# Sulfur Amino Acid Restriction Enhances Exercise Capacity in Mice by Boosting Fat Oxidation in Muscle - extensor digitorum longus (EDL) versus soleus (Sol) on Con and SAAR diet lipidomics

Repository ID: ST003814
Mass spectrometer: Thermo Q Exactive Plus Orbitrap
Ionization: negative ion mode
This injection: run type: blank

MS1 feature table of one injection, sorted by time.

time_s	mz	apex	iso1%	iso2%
445	539.359	1.4e4	-	-
446	371.244	5.1e4	-	-
446	506.205	5.0e4	-	-
446	219.139	3.4e4	-	-
446	203.108	3.1e4	-	-
446	415.307	2.2e4	-	-
446	243.088	1.9e4	-	-
446	231.124	1.7e4	-	-
446	401.291	1.6e4	-	-
446	298.823	1.4e4	-	-
446	285.126	1.3e4	-	-
447	359.048	5.5e4	-	-
447	371.124	3.4e4	-	-
447	485.133	3.1e4	-	-
447	479.186	2.9e4	-	-
447	421.501	2.7e4	-	-
447	557.178	2.7e4	-	-
447	497.349	2.4e4	-	-
447	757.361	2.4e4	-	-
447	343.286	1.6e4	-	-
447	290.030	1.6e4	-	-
447	585.233	1.4e4	-	-
449	307.192	4.7e4	-	-
449	409.296	3.5e4	-	-
449	653.285	1.9e4	-	-
449	410.072	1.8e4	-	-
450	441.322	4.3e4	-	-
450	553.875	2.7e4	-	-
450	273.207	2.2e4	-	-
450	370.131	1.6e4	-	-
450	301.166	1.5e4	-	-
452	459.231	4.7e4	-	-
452	221.118	4.4e4	-	-
452	238.072	2.6e4	-	-
452	318.830	1.5e4	-	-
452	236.953	1.5e4	-	-
453	563.304	2.2e4	-	-
455	519.297	5.5e4	34	-
455	335.190	5.4e4	-	-
455	483.333	3.9e4	30	-
455	265.181	3.7e4	-	-
456	210.077	5.4e4	-	-
456	402.322	3.1e4	-	-
456	743.345	2.0e4	-	-
456	467.338	2.0e4	-	-
456	453.322	1.7e4	-	-
456	371.208	1.2e4	-	-
458	337.185	5.3e4	22	-
458	475.262	3.3e4	-	-
458	321.220	3.0e4	-	-
458	208.098	2.6e4	-	-
458	259.083	1.9e4	-	-
458	389.182	1.5e4	-	-
459	494.324	3.0e4	-	-
459	402.359	3.0e4	-	-
459	467.302	2.8e4	-	-
459	266.104	2.6e4	-	-
459	237.186	1.9e4	-	-
459	283.080	1.8e4	-	-
459	297.136	1.8e4	-	-
459	351.254	1.4e4	-	-
459	395.281	1.4e4	-	-
459	333.207	1.2e4	-	-
461	411.242	4.9e4	-	-
461	222.077	4.3e4	-	-
461	847.429	2.9e4	-	-
461	220.873	2.7e4	-	-
461	378.157	2.5e4	-	-
461	627.297	1.9e4	-	-
461	385.308	1.8e4	-	-
461	258.052	1.3e4	-	-
462	809.391	4.4e4	66	-
462	397.296	4.1e4	-	-
462	499.150	3.1e4	-	-
462	571.194	2.5e4	-	-
462	315.197	1.9e4	-	-
462	235.979	1.3e4	-	-
462	457.354	1.2e4	-	-
464	489.191	5.2e4	-	-
464	359.148	2.0e4	-	-
464	877.475	1.9e4	-	-
464	229.009	1.5e4	-	-
464	583.386	1.3e4	-	-
465	451.151	5.2e4	28	-
465	541.375	1.7e4	-	-
465	548.138	1.6e4	-	-
465	201.848	1.4e4	-	-
465	323.151	1.1e4	-	-
467	324.999	4.8e4	-	-
467	213.884	2.1e4	-	-
467	511.365	1.7e4	-	-
467	502.149	1.5e4	-	-
467	224.028	1.4e4	-	-
467	405.250	1.3e4	-	-
468	407.266	2.4e4	-	-
468	499.365	1.7e4	-	-
468	341.180	1.5e4	-	-
468	252.125	1.4e4	-	-
468	224.093	1.3e4	-	-
468	248.080	1.3e4	-	-
